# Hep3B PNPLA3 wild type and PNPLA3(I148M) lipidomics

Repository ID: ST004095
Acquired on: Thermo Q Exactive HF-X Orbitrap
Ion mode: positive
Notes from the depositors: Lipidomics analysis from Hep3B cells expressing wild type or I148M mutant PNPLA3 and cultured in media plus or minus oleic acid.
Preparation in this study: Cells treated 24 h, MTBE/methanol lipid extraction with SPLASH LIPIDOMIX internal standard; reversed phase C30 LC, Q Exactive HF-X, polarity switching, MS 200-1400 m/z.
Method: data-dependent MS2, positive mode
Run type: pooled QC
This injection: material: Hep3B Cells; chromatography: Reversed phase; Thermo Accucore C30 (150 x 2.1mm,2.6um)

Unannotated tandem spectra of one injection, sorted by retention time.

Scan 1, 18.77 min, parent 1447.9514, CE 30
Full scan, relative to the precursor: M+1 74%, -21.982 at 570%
very strong (above 70% of base peak)	274.9686
medium (10-30%)	256.9583	302.7983	573.4857	575.5013	601.5176
weak (below 10%)	102.0777	123.1169	124.9543	132.8496	133.1023	153.1844	237.2224	255.8650	258.8407	265.2518	269.2250	334.3612	432.9547	599.5026	702.5824

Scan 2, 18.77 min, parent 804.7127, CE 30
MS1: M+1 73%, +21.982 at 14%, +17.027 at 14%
very strong (above 70% of base peak)	184.0730
medium (10-30%)	302.7983
weak (below 10%)	69.8851	90.9544	101.8608	120.8648	121.1013	186.7883	216.1560	302.7775	404.7656	533.4572	717.2355

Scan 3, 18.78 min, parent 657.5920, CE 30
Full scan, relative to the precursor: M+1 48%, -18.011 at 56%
very strong (above 70% of base peak)	358.3091
strong (30-70%)	302.7946	384.3255
medium (10-30%)	76.1086	103.0728	105.0699	113.9628	343.1616	365.2179	597.2692	624.6170

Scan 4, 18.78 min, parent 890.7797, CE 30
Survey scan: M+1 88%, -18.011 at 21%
very strong (above 70% of base peak)	61.9946	81.0702	83.0858	95.0856	135.1165
strong (30-70%)	69.0704	72.9254	137.1323	166.1502	394.3642	543.7935	584.3784	665.5609	714.6821	850.0558

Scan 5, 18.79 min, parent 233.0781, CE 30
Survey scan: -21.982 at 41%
very strong (above 70% of base peak)	233.0775
medium (10-30%)	57.8808	62.3588	62.3602	73.3776	75.2577	81.4010	91.0801	104.6555	163.4303

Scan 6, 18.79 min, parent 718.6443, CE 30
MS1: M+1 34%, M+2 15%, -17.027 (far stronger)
very strong (above 70% of base peak)	302.7822	384.3240
strong (30-70%)	57.9889	62.9405	86.0536	153.9526	302.8023	403.1045	702.3616
medium (10-30%)	86.0470	129.1637	171.9518	236.0768

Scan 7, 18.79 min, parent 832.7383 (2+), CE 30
very strong (above 70% of base peak)	184.0731	302.7924
strong (30-70%)	214.6095	239.0944	299.0611	355.0681	359.0265	702.3243	1115.6180
medium (10-30%)	117.2442	182.9754	191.3541	198.2212	460.4493	669.7308

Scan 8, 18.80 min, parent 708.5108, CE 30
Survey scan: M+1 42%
very strong (above 70% of base peak)	213.1968	495.2643	551.3273
strong (30-70%)	213.2086	302.7888
medium (10-30%)	62.0092	62.0306	87.9320	101.0343	124.8802	149.1114	160.9297	403.9774	410.7638

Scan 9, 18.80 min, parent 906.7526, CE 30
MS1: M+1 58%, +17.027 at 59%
very strong (above 70% of base peak)	302.7909
strong (30-70%)	715.7483
medium (10-30%)	127.1435	149.0461	157.1978	159.8199	184.0730	304.0672	380.9347	418.9294	715.8143	799.7858	822.0841
weak (below 10%)	67.0197

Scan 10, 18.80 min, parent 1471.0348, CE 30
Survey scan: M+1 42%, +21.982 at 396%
very strong (above 70% of base peak)	214.9355	278.9401
strong (30-70%)	109.1010	135.1164	573.4869	599.5002	601.5165	987.0107
medium (10-30%)	107.0856	121.1011	123.1170	149.1320	270.7585	381.1314	547.8867	915.8293

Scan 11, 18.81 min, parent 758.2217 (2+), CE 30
very strong (above 70% of base peak)	184.0732	302.7964
strong (30-70%)	264.2681	299.0612	714.4139
medium (10-30%)	116.0806	132.0823	196.0152	201.7342	213.1132	239.0942	243.0770	258.6281	261.6135	268.7576	278.5372	291.7587	359.0258	384.3239	411.9449	414.3725	502.4973	553.4892	562.7589	618.6868	690.6622	714.4796	1255.7208

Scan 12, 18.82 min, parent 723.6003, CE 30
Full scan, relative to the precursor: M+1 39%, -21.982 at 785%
very strong (above 70% of base peak)	723.6001
medium (10-30%)	302.7867	495.2641
weak (below 10%)	79.9377	93.9123	115.0060	121.0048	127.9563	159.8517	244.8925	368.8133	400.2693	416.1869	425.9668	444.1686	484.4922	551.3292	635.5715	637.4147	701.2944

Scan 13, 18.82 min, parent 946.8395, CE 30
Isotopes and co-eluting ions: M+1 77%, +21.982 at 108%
very strong (above 70% of base peak)	302.7826	302.8053
strong (30-70%)	74.0967	107.1013	154.8467	181.0455	215.9420	280.2909	284.0105	285.7550	296.2369	296.9478	407.3177	449.0882	540.9324	698.5640	703.6000

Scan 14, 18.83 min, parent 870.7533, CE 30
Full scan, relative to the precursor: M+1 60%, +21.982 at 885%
very strong (above 70% of base peak)	302.7851
strong (30-70%)	184.0730	302.8062	714.6402
medium (10-30%)	81.0797	166.0305	449.0104	548.2156	714.7009	792.9831

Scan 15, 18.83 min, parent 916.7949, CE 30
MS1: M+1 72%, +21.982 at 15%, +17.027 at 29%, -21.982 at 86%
very strong (above 70% of base peak)	302.7961
strong (30-70%)	703.4442
medium (10-30%)	186.8422	474.4118	570.8772	860.8790

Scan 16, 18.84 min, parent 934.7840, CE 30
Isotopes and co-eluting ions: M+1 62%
very strong (above 70% of base peak)	302.7816	302.8049
strong (30-70%)	125.1397	358.2700	428.7700	698.1852	842.8873

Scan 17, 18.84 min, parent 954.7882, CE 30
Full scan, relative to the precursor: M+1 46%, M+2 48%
very strong (above 70% of base peak)	302.7808	302.8016
strong (30-70%)	95.0854	121.1007	128.9891	339.2874	400.4890	425.2820	490.2419	561.0165	632.1932	704.2225	895.8635	944.6219
medium (10-30%)	85.0955

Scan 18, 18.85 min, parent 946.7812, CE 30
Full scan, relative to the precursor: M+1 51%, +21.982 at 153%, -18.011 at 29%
very strong (above 70% of base peak)	302.7809
strong (30-70%)	213.0097	302.8052	374.2662	533.8818	749.6328	874.5874	911.1011
medium (10-30%)	80.9368	108.0242	504.4420

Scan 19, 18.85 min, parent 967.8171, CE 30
very strong (above 70% of base peak)	184.0730
strong (30-70%)	384.3255
medium (10-30%)	302.7938	386.3405
weak (below 10%)	127.0828	159.8292	336.7110	355.2979	401.3511	482.0810	633.8182	704.3327

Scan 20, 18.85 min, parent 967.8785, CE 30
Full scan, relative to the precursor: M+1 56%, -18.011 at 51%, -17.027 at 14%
very strong (above 70% of base peak)	184.0730
strong (30-70%)	384.3250
medium (10-30%)	386.3411
weak (below 10%)	91.9785	131.0854	188.1615	302.7823	302.7989	310.6721	335.8346	401.3507	466.1775	596.5146	624.4316	838.2393

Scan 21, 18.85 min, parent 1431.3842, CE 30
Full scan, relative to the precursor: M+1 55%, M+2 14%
very strong (above 70% of base peak)	302.7940
strong (30-70%)	239.0933
medium (10-30%)	101.9391	167.0551	225.0414	241.0909	299.0605	302.7734	302.8187	333.0396	335.3986	355.0694	357.0701	359.0285	361.0280	544.8683	547.9541	557.3149	611.7198	714.1937

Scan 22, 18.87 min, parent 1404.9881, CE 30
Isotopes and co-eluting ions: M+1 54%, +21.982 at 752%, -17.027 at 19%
very strong (above 70% of base peak)	302.7814	302.8010	561.4863
strong (30-70%)	136.8945	142.0661	183.8378	334.2692	409.1809	466.1177	547.4743	575.5037	582.1043	777.5292	815.2560	869.4193	1060.1758

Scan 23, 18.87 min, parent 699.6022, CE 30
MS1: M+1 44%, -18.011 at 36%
very strong (above 70% of base peak)	384.3256
strong (30-70%)	105.0698	302.7842	400.3183	587.3700	621.5602
medium (10-30%)	62.0931	77.9980	234.9141

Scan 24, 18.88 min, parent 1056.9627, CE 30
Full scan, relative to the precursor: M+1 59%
very strong (above 70% of base peak)	74.0969	302.7989
strong (30-70%)	384.3250	704.0767
medium (10-30%)	102.0835	106.8920	169.1123	170.0905	298.3667	370.4546	401.3516	496.3719	545.3712	571.6304

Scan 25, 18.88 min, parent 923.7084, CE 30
very strong (above 70% of base peak)	184.0735	302.7994
strong (30-70%)	302.7777
medium (10-30%)	81.0703	119.1112	198.7654	440.6891	447.2565	454.1276	470.2088	704.0773

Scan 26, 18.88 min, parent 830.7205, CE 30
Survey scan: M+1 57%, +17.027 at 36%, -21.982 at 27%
very strong (above 70% of base peak)	184.0730
strong (30-70%)	302.7933
medium (10-30%)	95.0857	130.1584	704.3255	826.1984
weak (below 10%)	116.9579	117.0950	296.8700	307.3814	343.0616	377.3680	413.4728	482.6801	493.3819

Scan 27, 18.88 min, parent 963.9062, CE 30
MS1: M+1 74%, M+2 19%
very strong (above 70% of base peak)	381.3831
strong (30-70%)	302.7841	645.6280
medium (10-30%)	100.1122	364.3557	704.4867
weak (below 10%)	115.1183	126.1698	159.1767	185.9171	186.1071	200.1771	271.0558	358.8421	370.8673	415.8349	417.2034	537.9563	704.5507	715.6521	857.8054	940.3804

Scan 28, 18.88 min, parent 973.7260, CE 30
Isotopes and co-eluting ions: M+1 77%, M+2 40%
very strong (above 70% of base peak)	302.7821
strong (30-70%)	153.9630	306.8675	338.7639	518.9348	576.8424	577.3445	613.0099

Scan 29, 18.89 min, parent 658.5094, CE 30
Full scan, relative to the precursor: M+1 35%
very strong (above 70% of base peak)	302.7941
strong (30-70%)	89.0600	133.0856
medium (10-30%)	55.0538	308.2652	310.8629	359.3126	385.3281	430.1405	430.3591	431.3161	445.8222

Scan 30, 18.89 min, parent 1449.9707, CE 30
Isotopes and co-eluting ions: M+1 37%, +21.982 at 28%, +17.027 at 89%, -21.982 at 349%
very strong (above 70% of base peak)	274.9686	302.7899
strong (30-70%)	714.7080
medium (10-30%)	107.0859	142.9543	155.1854	256.9580	302.8120	541.1658	554.5759	737.7128	779.4086

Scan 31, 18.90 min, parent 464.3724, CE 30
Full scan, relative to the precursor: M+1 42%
very strong (above 70% of base peak)	302.7850
medium (10-30%)	51.0010	57.0706	60.9987	71.0413	85.0242	89.0602	219.1670	223.7763	237.1745

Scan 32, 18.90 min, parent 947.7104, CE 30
very strong (above 70% of base peak)	302.7894
strong (30-70%)	381.3822	702.5536
medium (10-30%)	177.1300	219.1916	246.8304	379.2529	671.7557

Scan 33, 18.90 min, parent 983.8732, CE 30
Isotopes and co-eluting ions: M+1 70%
very strong (above 70% of base peak)	384.3252
medium (10-30%)	355.2989	401.3519
weak (below 10%)	105.0699	131.0855	159.8309	201.1632	210.8190	288.2975	302.7807	302.8010	367.2989	462.1300	704.4109	794.3860	794.4853	923.2563

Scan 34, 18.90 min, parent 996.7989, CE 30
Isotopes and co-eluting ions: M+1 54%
very strong (above 70% of base peak)	302.7981
strong (30-70%)	671.0849	702.5302
medium (10-30%)	201.8296	529.9412	705.7052	873.2716

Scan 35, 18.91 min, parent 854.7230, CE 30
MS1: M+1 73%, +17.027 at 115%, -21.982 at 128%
very strong (above 70% of base peak)	302.7836
strong (30-70%)	302.8046	714.1140
medium (10-30%)	94.9154	95.0858	142.1742	184.0731	200.0729	244.8869	503.9812	595.7235	617.9852	685.5530

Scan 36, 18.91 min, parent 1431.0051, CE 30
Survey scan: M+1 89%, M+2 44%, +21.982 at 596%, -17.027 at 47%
very strong (above 70% of base peak)	211.9618
medium (10-30%)	121.1011	147.0331	208.8695	211.9494	211.9717	253.0058	302.7921	304.6663	469.5715	561.4858	981.7829	988.0076	1345.4203

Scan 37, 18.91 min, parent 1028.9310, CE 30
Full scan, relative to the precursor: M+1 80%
very strong (above 70% of base peak)	384.3251
strong (30-70%)	401.3517
medium (10-30%)	302.7935
weak (below 10%)	105.0701	108.8835	144.8959	159.8495	329.4059	355.2977	367.2991	384.2982	702.4229

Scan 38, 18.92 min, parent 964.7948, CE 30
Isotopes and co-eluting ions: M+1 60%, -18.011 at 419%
very strong (above 70% of base peak)	302.7801	381.3834	382.3868
strong (30-70%)	100.1122	302.8046	364.3561	484.5223	545.0889	603.5343	645.6249	646.6309	655.1158	721.3939	951.2009
medium (10-30%)	70.9225	83.0858	206.8797	673.6391	703.9656

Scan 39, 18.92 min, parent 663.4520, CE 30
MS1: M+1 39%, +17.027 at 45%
very strong (above 70% of base peak)	381.3828
strong (30-70%)	302.7866	495.2641
medium (10-30%)	100.1122	364.3564	551.3262	645.6273
weak (below 10%)	71.9973	83.9360	153.8750	168.1166	170.8025	215.9063	218.9373	253.8046	289.3355	347.0397	440.1264	594.9971	650.8769

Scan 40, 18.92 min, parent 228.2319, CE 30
very strong (above 70% of base peak)	228.2319
strong (30-70%)	149.0596
weak (below 10%)	50.0567	50.9973	80.9796	105.0336	151.1121

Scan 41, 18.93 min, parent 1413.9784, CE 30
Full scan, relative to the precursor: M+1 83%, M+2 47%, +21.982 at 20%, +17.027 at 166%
very strong (above 70% of base peak)	302.7894
strong (30-70%)	121.1012	135.1163	575.5008
medium (10-30%)	129.0871	207.9745	279.9830	371.2708	380.3050	561.4902	795.3925	1128.8302

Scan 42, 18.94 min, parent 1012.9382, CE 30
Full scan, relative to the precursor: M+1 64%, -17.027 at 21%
very strong (above 70% of base peak)	213.2627	384.3249
strong (30-70%)	302.7835
medium (10-30%)	302.8027	386.3416	401.3497	461.9964	771.5663	846.0204

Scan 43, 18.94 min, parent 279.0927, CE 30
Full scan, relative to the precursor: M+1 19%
very strong (above 70% of base peak)	279.0927
medium (10-30%)	149.0233
weak (below 10%)	59.9376	70.9193	72.0051	106.8993	225.1024	246.9548	265.0612

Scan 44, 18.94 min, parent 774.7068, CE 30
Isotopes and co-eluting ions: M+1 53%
very strong (above 70% of base peak)	74.0969
medium (10-30%)	302.7970	384.3240
weak (below 10%)	58.0625	181.1514	184.0729	221.1770	262.8142	365.3996	401.3517	445.0594	634.2198	663.7446	702.2815

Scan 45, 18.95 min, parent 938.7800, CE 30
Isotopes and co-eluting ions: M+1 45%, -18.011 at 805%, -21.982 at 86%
very strong (above 70% of base peak)	302.7891
medium (10-30%)	76.9826	259.1866	434.9608	476.3710	527.1606	588.7839	589.4963	608.2760	617.7241	619.2191	917.7172

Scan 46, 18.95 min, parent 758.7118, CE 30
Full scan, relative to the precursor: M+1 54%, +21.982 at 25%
very strong (above 70% of base peak)	74.0969
strong (30-70%)	302.7891
medium (10-30%)	184.0730	299.0612	384.3246
weak (below 10%)	117.9461	198.8009	329.6557	359.0280	386.3385	651.9735	702.1235

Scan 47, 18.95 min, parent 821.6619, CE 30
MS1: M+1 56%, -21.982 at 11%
very strong (above 70% of base peak)	302.7911
strong (30-70%)	821.6618
medium (10-30%)	86.0781	181.9997	267.1740	376.6573	378.4440	414.0729	510.1971	527.0473	585.9855	631.9655	787.5295	792.6254

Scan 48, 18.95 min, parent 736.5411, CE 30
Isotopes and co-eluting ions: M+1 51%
very strong (above 70% of base peak)	74.0970
strong (30-70%)	302.7851
medium (10-30%)	109.0321	302.8048	345.0801	440.2155	445.8659	563.9201
weak (below 10%)	59.0246

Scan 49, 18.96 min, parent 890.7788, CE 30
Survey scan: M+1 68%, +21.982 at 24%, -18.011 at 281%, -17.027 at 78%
very strong (above 70% of base peak)	302.7996
strong (30-70%)	81.0701	88.9536	93.0791	95.0859	116.9138	298.7875	302.7790	475.8969	487.4431	703.6676	841.9115	848.0616
medium (10-30%)	74.0773	280.8980	283.8047	341.1328	343.8176	348.7121	461.2140	684.1011

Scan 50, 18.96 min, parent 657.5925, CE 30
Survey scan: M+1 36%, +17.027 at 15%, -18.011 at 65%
very strong (above 70% of base peak)	358.3102
strong (30-70%)	384.3250
medium (10-30%)	284.0328	356.2170	611.4350

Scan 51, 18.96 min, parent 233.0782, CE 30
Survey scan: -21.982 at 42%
very strong (above 70% of base peak)	233.0781
medium (10-30%)	61.9305	95.9086
